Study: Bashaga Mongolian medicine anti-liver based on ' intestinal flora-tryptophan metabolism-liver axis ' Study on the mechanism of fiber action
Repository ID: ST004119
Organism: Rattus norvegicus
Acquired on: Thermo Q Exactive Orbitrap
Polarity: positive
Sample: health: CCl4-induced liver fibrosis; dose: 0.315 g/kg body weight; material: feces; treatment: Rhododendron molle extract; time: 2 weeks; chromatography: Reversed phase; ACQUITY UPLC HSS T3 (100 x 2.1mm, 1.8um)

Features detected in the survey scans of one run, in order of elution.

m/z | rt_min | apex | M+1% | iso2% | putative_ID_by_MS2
369.2423 | 7.44 | 3.6e6 | 26 | - |
479.3129 | 7.44 | 2.7e6 | 31 | - |
401.3414 | 7.48 | 2.8e6 | 33 | - | C27H45O2+
425.3414 | 7.51 | 3.0e6 | 35 | - | C29H45O2+
459.3470 | 7.55 | 8.4e6 | 33 | - |
496.3396 | 7.55 | 6.7e6 | 28 | - | LPC 16:0, C24H50NO7P [M+H]+
399.3256 | 7.59 | 3.1e6 | 31 | - | C27H43O2+
237.2212 | 7.62 | 1.2e7 | 18 | - |
255.2317 | 7.62 | 1.1e7 | 16 | - | C16H31O2+
351.2528 | 7.62 | 5.4e6 | 20 | - | C21H35O4+
219.2107 | 7.62 | 5.1e6 | 16 | - | C16H27+
454.2926 | 7.66 | 3.5e7 | 23 | 4 | LPE 16:0, C21H44NO7P [M+H]+
457.3673 | 7.66 | 2.9e6 | 36 | - | C30H49O3+
277.2161 | 7.69 | 3.6e6 | 19 | - | C18H29O2+
383.3307 | 7.69 | 2.9e6 | 26 | - | C27H43O+
371.2942 | 7.77 | 2.2e7 | 25 | - | C25H39O2+
496.3397 | 7.80 | 8.6e7 | 27 | 4 | LPC 16:0, C24H50NO7P [M+H]+
518.3216 | 7.80 | 7.1e6 | 27 | - | LPC 16:0, C24H50NO7P [M+Na]+
300.2718 | 7.84 | 1.0e7 | 17 | - | C18H38NS+
428.3733 | 7.84 | 5.6e6 | 29 | - |
329.2685 | 7.88 | 4.2e6 | 21 | - |
443.3520 | 7.91 | 5.4e6 | 32 | - |
425.3413 | 7.91 | 4.2e6 | - | - | C29H45O2+
110.0204 | 7.95 | 3.0e7 | - | - |
415.3205 | 7.95 | 1.1e7 | 26 | - |
154.9903 | 7.95 | 1.0e7 | - | - |
182.9853 | 7.95 | 7.9e6 | - | - |
102.0343 | 7.95 | 5.5e6 | - | - |
279.2318 | 7.95 | 5.2e6 | 20 | - | C18H31O2+
468.3684 | 7.95 | 4.6e6 | 32 | - |
427.3575 | 7.95 | 3.4e6 | 23 | - |
113.9640 | 7.95 | 3.3e6 | - | - |
459.3469 | 7.95 | 3.2e6 | 33 | - | C29H47O4+
522.3554 | 7.95 | 3.0e6 | - | - | LPC 18:1, C26H52NO7P [M+H]+
401.3414 | 7.99 | 4.3e6 | 30 | - |
383.3307 | 7.99 | 2.8e6 | - | - |
439.3205 | 8.06 | 9.1e6 | 31 | - |
480.3083 | 8.06 | 7.8e6 | 25 | - | LPE 18:1, C23H46NO7P [M+H]+
438.2977 | 8.09 | 1.7e7 | 21 | - |
326.2874 | 8.13 | 1.1e7 | 21 | 4 | C20H40NS+
271.2266 | 8.17 | 3.1e6 | - | - |
427.3572 | 8.20 | 1.7e7 | 33 | - |
365.2684 | 8.20 | 4.0e6 | 19 | - | C22H37O4+
441.3364 | 8.20 | 3.8e6 | 36 | - |
281.2473 | 8.24 | 4.5e7 | 19 | 2 |
263.2368 | 8.24 | 2.1e7 | 20 | 2 |
522.3552 | 8.24 | 2.1e7 | 29 | 5 | LPC 18:1, C26H52NO7P [M+H]+
409.3462 | 8.24 | 1.9e7 | 29 | - | C29H45O+
299.2579 | 8.24 | 8.9e6 | 17 | 5 | C18H35O3+
457.3309 | 8.24 | 6.8e6 | 26 | - | C29H45O4+
245.2263 | 8.24 | 6.1e6 | 19 | - | C18H29+
415.3027 | 8.24 | 4.8e6 | - | - |
205.1587 | 8.24 | 3.1e6 | 15 | - |
193.1588 | 8.24 | 3.0e6 | 12 | - |
443.3516 | 8.27 | 5.3e7 | 32 | 5 | C29H47O3+
425.3409 | 8.27 | 3.4e7 | 31 | - | C29H45O2+
235.1691 | 8.27 | 6.7e6 | 16 | - |
249.1848 | 8.27 | 3.1e6 | 18 | - | C16H25O2+
407.3303 | 8.27 | 2.9e6 | 31 | - |
480.3446 | 8.31 | 4.2e6 | 22 | - | C24H51NO6P+
277.2161 | 8.31 | 3.3e6 | 19 | - | C18H29O2+
359.2942 | 8.46 | 4.3e6 | 25 | - | C24H39O2+
464.3136 | 8.49 | 5.0e6 | 26 | - |
409.3312 | 8.56 | 3.8e6 | 30 | - | C25H45O4+
277.1798 | 8.60 | 1.0e7 | 18 | - | C17H25O3+
262.1437 | 8.60 | 4.6e6 | 13 | - |
409.3461 | 8.64 | 2.2e7 | 29 | - | C29H45O+
427.3570 | 8.64 | 1.2e7 | 34 | - | C29H47O2+
453.3185 | 8.64 | 3.8e6 | 26 | 38 |
510.3553 | 8.64 | 2.9e6 | 27 | - |
425.3412 | 8.71 | 4.9e6 | - | - | C29H45O2+
383.2941 | 8.75 | 4.7e6 | 27 | - |
279.2317 | 8.78 | 5.6e6 | 16 | - | C18H31O2+
297.2422 | 8.78 | 3.6e6 | 19 | - |
379.2839 | 8.82 | 9.9e6 | 24 | - | C23H39O4+
459.3465 | 8.82 | 4.2e6 | 30 | - |
441.3361 | 8.82 | 4.1e6 | 31 | - |
312.3258 | 8.86 | 4.0e6 | 20 | - | C20H42NO+
214.2164 | 8.86 | 3.3e6 | - | - | C13H28NO+
434.2933 | 8.93 | 4.7e6 | 21 | - |
141.9834 | 8.93 | 3.6e6 | - | - |
427.3569 | 8.97 | 1.0e7 | 32 | - | C29H47O2+
139.9879 | 8.97 | 9.1e6 | - | - |
149.0234 | 9.00 | 3.1e7 | 8 | - |
279.1590 | 9.00 | 5.0e6 | 14 | - |
205.0859 | 9.00 | 4.0e6 | 14 | - | C12H13O3+
432.3141 | 9.04 | 2.9e6 | 28 | - |
359.2942 | 9.07 | 4.0e7 | 26 | 4 |
283.2631 | 9.07 | 3.5e7 | 20 | 2 |
265.2525 | 9.07 | 2.8e7 | 20 | - | C18H34O2 [M+H-H2O]+
341.2838 | 9.07 | 8.0e6 | 25 | - |
247.2420 | 9.07 | 7.9e6 | 19 | - | C18H31+
487.3756 | 9.07 | 3.2e6 | 24 | - |
409.3462 | 9.11 | 5.3e6 | - | - | C29H45O+
441.3364 | 9.15 | 3.9e6 | 32 | - | C29H45O3+
328.3030 | 9.18 | 7.4e6 | 22 | 7 | C20H42NS+
467.2404 | 9.18 | 3.7e6 | 28 | - |
482.3239 | 9.22 | 1.3e7 | 25 | 3 |
455.3132 | 9.22 | 3.0e6 | 28 | - |
524.3709 | 9.22 | 2.9e6 | 28 | - | LPC 18:0, C26H54NO7P [M+H]+
450.3576 | 9.22 | 2.8e6 | 32 | - |
265.2524 | 9.25 | 1.1e8 | 19 | 2 | C18H34O2 [M+H-H2O]+
283.2630 | 9.25 | 1.0e8 | 20 | 2 |
247.2419 | 9.25 | 2.5e7 | 19 | - | C18H31+
398.2197 | 9.25 | 9.1e6 | 19 | 38 |
439.2462 | 9.25 | 4.0e6 | 24 | 35 |
213.1848 | 9.25 | 4.0e6 | 14 | - | C13H25O2+
195.1744 | 9.25 | 3.6e6 | 10 | - |
199.1693 | 9.25 | 3.5e6 | - | - |
163.1481 | 9.25 | 3.4e6 | 14 | - | C12H19+
227.2004 | 9.25 | 3.3e6 | - | - | C14H27O2+
185.1536 | 9.25 | 3.2e6 | - | - |
149.1325 | 9.25 | 3.2e6 | 9 | - |
181.1586 | 9.25 | 3.1e6 | - | - |
209.1899 | 9.25 | 3.0e6 | - | - | C14H25O+
167.1430 | 9.25 | 2.9e6 | - | - |
396.2192 | 9.25 | 2.9e6 | 19 | - |
345.2372 | 9.25 | 2.8e6 | - | - |
171.1379 | 9.25 | 2.8e6 | - | - |
425.3410 | 9.33 | 2.1e7 | 29 | - |
443.3520 | 9.33 | 8.1e6 | 29 | - | C29H47O3+
407.3307 | 9.33 | 7.2e6 | 31 | - |
429.3184 | 9.33 | 6.7e6 | 23 | - |
427.3569 | 9.36 | 2.4e7 | 29 | - | C29H47O2+
409.3462 | 9.36 | 2.1e7 | 29 | - | C29H45O+
177.1638 | 9.36 | 5.3e6 | 12 | - |
391.3356 | 9.36 | 3.3e6 | 29 | - |
441.3360 | 9.40 | 2.5e7 | 30 | - | C29H45O3+
324.2895 | 9.40 | 1.8e7 | 20 | - |
393.2991 | 9.40 | 7.5e6 | 25 | - | C24H41O4+
607.4539 | 9.40 | 4.3e6 | - | - |
441.3720 | 9.40 | 3.7e6 | 30 | - |
423.3254 | 9.40 | 2.8e6 | - | - |
365.3048 | 9.43 | 5.7e6 | 21 | - | C23H41O3+
371.2943 | 9.54 | 5.1e6 | 27 | - | C25H39O2+
424.3269 | 9.54 | 2.7e6 | 11 | - |
299.2579 | 9.58 | 4.6e7 | 19 | 2 |
524.3709 | 9.58 | 2.2e7 | 27 | 5 | LPC 18:0, C26H54NO7P [M+H]+
253.2524 | 9.58 | 1.3e7 | 18 | - | C17H33O+
281.2473 | 9.58 | 1.3e7 | 18 | - | C18H33O2+
263.2368 | 9.58 | 9.9e6 | 19 | - |
321.2398 | 9.58 | 4.0e6 | - | - |
245.2262 | 9.58 | 3.7e6 | 17 | - | C18H29+
396.2041 | 9.58 | 2.7e6 | - | - |
411.3256 | 9.61 | 4.0e6 | 25 | - |
546.3527 | 9.61 | 2.9e6 | 25 | - |
455.3341 | 9.69 | 2.4e7 | 25 | 10 | C24H48NaO6+
776.5718 | 9.69 | 3.5e6 | 43 | - | C38H82NO14+
131.5336 | 9.69 | 2.7e6 | - | - |
441.3725 | 9.72 | 5.6e7 | 33 | 5 |
423.3618 | 9.72 | 3.5e7 | 32 | 5 |
466.3292 | 9.72 | 7.6e6 | 24 | - |
732.5457 | 9.72 | 4.3e6 | 43 | 9 |
110.0204 | 9.72 | 4.2e6 | - | - |
688.5195 | 9.79 | 4.4e6 | 42 | - |
429.3361 | 9.83 | 3.7e6 | 28 | - | C28H45O3+
469.3288 | 9.83 | 3.6e6 | 32 | - |
255.2317 | 9.83 | 2.9e6 | - | - | C16H31O2+
269.2474 | 9.87 | 4.7e6 | - | - |
644.4936 | 9.87 | 4.0e6 | 36 | 11 |
280.2634 | 9.87 | 3.6e6 | 22 | - |
237.2212 | 9.87 | 3.5e6 | 16 | - |
600.4677 | 9.90 | 5.4e6 | 30 | - | Polidocanol, C30H62O10 [M+NH4]+
556.4417 | 9.94 | 5.0e6 | 31 | - |
131.5336 | 9.94 | 3.4e6 | - | - |
407.3155 | 9.98 | 1.2e7 | 24 | - | C25H43O4+
437.3624 | 9.98 | 4.3e6 | 29 | - | C27H49O4+
512.4158 | 9.98 | 4.3e6 | 22 | - |
550.3867 | 9.98 | 3.3e6 | 32 | - | LPC 20:1, C28H56NO7P [M+H]+
425.3414 | 10.01 | 3.4e6 | 33 | - |
468.3896 | 10.01 | 3.4e6 | 27 | - |
300.2896 | 10.05 | 3.0e7 | 19 | - |
263.2369 | 10.05 | 6.3e6 | - | - | C18H31O+
337.2735 | 10.05 | 5.5e6 | 20 | - |
355.2840 | 10.05 | 5.2e6 | 22 | - |
379.3206 | 10.05 | 4.4e6 | - | - | C24H43O3+
141.9834 | 10.08 | 5.0e6 | - | - |
479.3132 | 10.12 | 3.1e6 | 34 | - |
409.3464 | 10.16 | 4.0e6 | 30 | - | C29H45O+
439.3570 | 10.19 | 3.7e7 | 32 | - |
421.3466 | 10.19 | 1.0e7 | 35 | - |
462.2739 | 10.19 | 7.6e6 | 30 | 5 |
425.3413 | 10.23 | 5.9e6 | 31 | - | C29H45O2+
313.2735 | 10.26 | 1.4e7 | 20 | - |
263.2369 | 10.26 | 1.3e7 | 17 | - | C18H31O+
281.2475 | 10.26 | 1.0e7 | 19 | - |
245.2262 | 10.26 | 4.3e6 | 20 | - | C18H29+
355.2841 | 10.26 | 4.2e6 | - | - |
337.2736 | 10.26 | 3.7e6 | 22 | - |
438.3425 | 10.26 | 3.6e6 | - | - |
464.2898 | 10.33 | 8.7e6 | 25 | - |
385.3464 | 10.33 | 6.9e6 | 27 | - |
497.3600 | 10.33 | 4.7e6 | 36 | - |
442.3076 | 10.33 | 4.4e6 | - | - |
394.3163 | 10.33 | 3.2e6 | 22 | - | C20H44NO6+
443.3145 | 10.33 | 2.9e6 | - | - |
326.3052 | 10.37 | 2.9e7 | 21 | 3 |
112.0183 | 10.37 | 1.6e7 | - | - |
295.2631 | 10.41 | 5.8e6 | 20 | - |
139.9879 | 10.44 | 2.9e7 | 4 | 39 |
154.9902 | 10.44 | 1.1e7 | 5 | 24 |
113.9640 | 10.44 | 3.2e6 | - | - |
207.0175 | 10.44 | 2.8e6 | - | - |
131.5336 | 10.48 | 8.0e6 | - | - |
181.0144 | 10.48 | 5.8e6 | 9 | 40 |
184.9856 | 10.48 | 4.7e6 | 6 | 43 |
451.3180 | 10.48 | 3.8e6 | 34 | 10 |
425.3412 | 10.51 | 7.9e6 | 32 | - |
409.3462 | 10.51 | 5.9e6 | 30 | - |
407.3306 | 10.51 | 5.9e6 | 32 | - |
427.3572 | 10.51 | 5.8e6 | 34 | - |
146.1176 | 10.51 | 3.9e6 | - | - | C7H16NO2+
294.2791 | 10.51 | 3.8e6 | 19 | - |
429.3361 | 10.51 | 3.4e6 | 30 | - | C28H45O3+
111.0206 | 10.58 | 4.5e7 | - | - |
110.0204 | 10.58 | 4.3e7 | - | - |
375.3255 | 10.58 | 1.9e7 | 24 | - |
393.3359 | 10.58 | 6.9e6 | 29 | - | C25H45O3+
433.3401 | 10.58 | 6.8e6 | - | - | C24H46N2NaO3+
182.9852 | 10.58 | 6.3e6 | 6 | - |
481.3650 | 10.58 | 5.3e6 | - | - |
111.5222 | 10.58 | 4.2e6 | - | - |
411.3581 | 10.58 | 4.1e6 | 26 | - | C24H47N2O3+
132.5313 | 10.58 | 3.5e6 | - | - |
110.5221 | 10.58 | 3.1e6 | - | - |
256.2633 | 10.62 | 5.2e6 | 15 | - |
314.3050 | 10.62 | 3.1e6 | - | - |
448.2945 | 10.66 | 9.9e6 | 31 | - |
426.3123 | 10.66 | 4.4e6 | 26 | 39 |
409.3099 | 10.66 | 3.4e6 | 35 | - | C28H41O2+
338.3414 | 10.66 | 3.1e6 | 18 | - |
169.9773 | 10.66 | 2.9e6 | - | - |
423.3617 | 10.73 | 3.1e7 | 32 | 5 |
441.3724 | 10.73 | 6.9e6 | 37 | - |
567.4036 | 10.73 | 6.7e6 | 38 | - |
305.2473 | 10.76 | 5.8e6 | 25 | - |
425.3414 | 10.83 | 4.4e6 | 36 | - | C29H45O2+
455.3495 | 10.87 | 7.0e6 | 34 | 49 |
443.3518 | 10.87 | 4.1e6 | 34 | - |
478.3056 | 10.91 | 2.9e6 | - | - |
411.3619 | 10.94 | 1.3e7 | 31 | - | C29H47O+
393.3513 | 10.94 | 8.0e6 | 30 | - |
337.1670 | 10.94 | 3.6e6 | - | - |
256.2634 | 10.94 | 3.3e6 | - | - | C16H34NO+
497.3600 | 10.98 | 5.6e6 | 33 | - |
454.3051 | 10.98 | 4.3e6 | - | - |
535.3029 | 10.98 | 3.7e6 | 35 | - |
499.3393 | 11.01 | 2.4e7 | 34 | - |
459.3465 | 11.01 | 9.0e6 | 30 | - | C29H47O4+
565.4435 | 11.01 | 2.7e6 | - | - |
499.3725 | 11.05 | 2.9e6 | 60 | - |
501.2973 | 11.05 | 2.7e6 | - | - |
131.1625 | 11.09 | 1.0e7 | - | - |
483.3653 | 11.09 | 7.5e6 | - | - |
270.2789 | 11.09 | 6.5e6 | 16 | - |
369.2973 | 11.12 | 4.1e6 | - | - |
477.3582 | 11.12 | 3.6e6 | 54 | - |
297.2786 | 11.16 | 7.1e7 | 20 | 2 |
265.2524 | 11.16 | 1.9e7 | 20 | - | C18H33O+
247.2418 | 11.16 | 6.9e6 | 16 | - | C18H31+
283.2629 | 11.16 | 5.3e6 | - | - |
484.3519 | 11.16 | 5.1e6 | 31 | 7 |
315.2891 | 11.16 | 4.4e6 | - | - | C19H39O3+
461.3623 | 11.16 | 2.7e6 | - | - | C29H49O4+
336.2893 | 11.19 | 3.3e7 | 21 | - | C21H38NO2+
848.6288 | 11.19 | 3.0e6 | 41 | - | C42H90NO15+
483.3809 | 11.23 | 4.8e6 | 29 | - |
804.6030 | 11.23 | 4.6e6 | 46 | - |
425.3775 | 11.23 | 4.3e6 | 36 | - | C30H49O+
398.3051 | 11.23 | 2.9e6 | - | - | C26H40NO2+
591.4590 | 11.26 | 1.2e7 | 38 | - |
569.4772 | 11.26 | 5.6e6 | 34 | - |
760.5769 | 11.30 | 4.7e6 | 40 | 10 |
413.3411 | 11.34 | 7.2e6 | 32 | - | C28H45O2+
716.5508 | 11.34 | 5.7e6 | 40 | 11 |
335.2554 | 11.37 | 1.1e7 | 17 | - |
313.2734 | 11.37 | 7.9e6 | 20 | - |
672.5247 | 11.37 | 6.3e6 | 37 | - |
299.2579 | 11.37 | 3.4e6 | - | - | C18H35O3+
429.3725 | 11.37 | 3.2e6 | 29 | - |
273.2574 | 11.37 | 2.8e6 | - | - | C20H33+
131.1625 | 11.41 | 1.0e7 | - | - |
110.0204 | 11.41 | 9.5e6 | - | - |
628.4987 | 11.41 | 4.9e6 | 33 | 6 |
584.4727 | 11.44 | 4.6e6 | 34 | - |
481.3651 | 11.44 | 3.4e6 | - | - |
540.4468 | 11.48 | 3.6e6 | 28 | - | C28H62NO8+
483.3078 | 11.48 | 3.1e6 | 27 | - |
328.3207 | 11.52 | 3.0e7 | 21 | - |
468.3209 | 11.52 | 1.1e7 | 30 | 5 |
446.3387 | 11.52 | 7.9e6 | 33 | - |
284.2946 | 11.52 | 3.9e6 | 18 | - |
411.3618 | 11.55 | 5.4e7 | 30 | 4 | C29H47O+
308.2946 | 11.55 | 9.3e6 | 17 | - |
393.3512 | 11.55 | 8.4e6 | 36 | - |
485.3600 | 11.62 | 3.4e7 | 30 | 5 |
427.3568 | 11.62 | 2.5e7 | 29 | - |
362.3052 | 11.66 | 3.1e6 | - | - | C23H40NO2+
403.3569 | 11.73 | 5.6e6 | 29 | - | C27H47O2+
396.3470 | 11.73 | 2.9e6 | 28 | - | C24H46NO3+
445.3674 | 11.77 | 7.6e6 | 29 | 5 | C29H49O3+
338.3414 | 11.77 | 5.0e6 | 22 | - | C22H43NO [M+H]+
378.3364 | 11.77 | 3.1e6 | - | - |
427.3568 | 11.80 | 3.5e7 | 29 | 4 | C29H47O2+
409.3462 | 11.80 | 3.5e7 | 31 | 4 | C29H45O+
629.4169 | 11.80 | 8.1e6 | 42 | 9 |
406.3290 | 11.80 | 5.8e6 | 27 | 4 |
483.3812 | 11.80 | 3.8e6 | 30 | - |
413.3412 | 11.80 | 3.2e6 | 31 | - | C28H45O2+
245.1899 | 11.84 | 2.9e6 | - | - | C17H25O+
483.3443 | 11.91 | 3.7e6 | 31 | - |
615.4591 | 11.91 | 3.3e6 | 39 | - |
144.9822 | 12.02 | 4.4e6 | - | - |
459.3467 | 12.05 | 1.2e7 | 49 | 11 | C29H47O4+
617.4746 | 12.05 | 6.1e6 | 46 | - |
482.3368 | 12.05 | 4.6e6 | - | - |
146.1176 | 12.12 | 5.1e6 | - | - | C7H16NO2+
141.9834 | 12.12 | 4.7e6 | - | - |
443.3519 | 12.16 | 2.8e6 | - | - | C29H47O3+
433.2846 | 12.20 | 2.6e7 | 29 | - |
432.2771 | 12.20 | 6.4e6 | - | - |
411.3620 | 12.20 | 5.9e6 | 30 | - | C29H47O+
346.3104 | 12.20 | 4.4e6 | 24 | - |
110.0204 | 12.20 | 4.0e6 | - | - |
416.3646 | 12.20 | 3.8e6 | 31 | - |
417.2536 | 12.20 | 3.7e6 | - | - |
556.5297 | 12.20 | 3.1e6 | 34 | 3 |
409.3463 | 12.30 | 3.3e6 | 34 | - |
407.3669 | 12.34 | 7.2e6 | 31 | - | C30H47+
110.0204 | 12.34 | 5.8e6 | - | - |
284.2945 | 12.37 | 7.6e7 | 19 | 2 |
465.3701 | 12.37 | 8.4e6 | 34 | 6 |
411.3618 | 12.41 | 4.8e6 | 30 | - | C29H47O+
310.3102 | 12.59 | 7.2e6 | 20 | - |
139.9879 | 12.63 | 1.7e7 | - | - |
141.9834 | 12.63 | 6.4e6 | 4 | - |
409.3464 | 12.66 | 2.7e6 | 32 | - |
425.3775 | 12.70 | 3.6e6 | 33 | - | C30H49O+
463.3544 | 12.77 | 4.9e6 | 33 | - |
556.5297 | 12.77 | 4.1e6 | 41 | 8 |
423.3618 | 12.77 | 3.8e6 | 25 | - |
427.3569 | 12.88 | 1.3e7 | 38 | - |
605.4747 | 12.88 | 1.0e7 | 39 | - |
468.3573 | 12.88 | 9.0e6 | 32 | - |
326.3415 | 12.88 | 5.5e6 | 21 | - |
583.4929 | 12.88 | 4.8e6 | 35 | - |
165.0911 | 12.88 | 3.8e6 | - | - |
107.9672 | 12.88 | 3.6e6 | - | - |
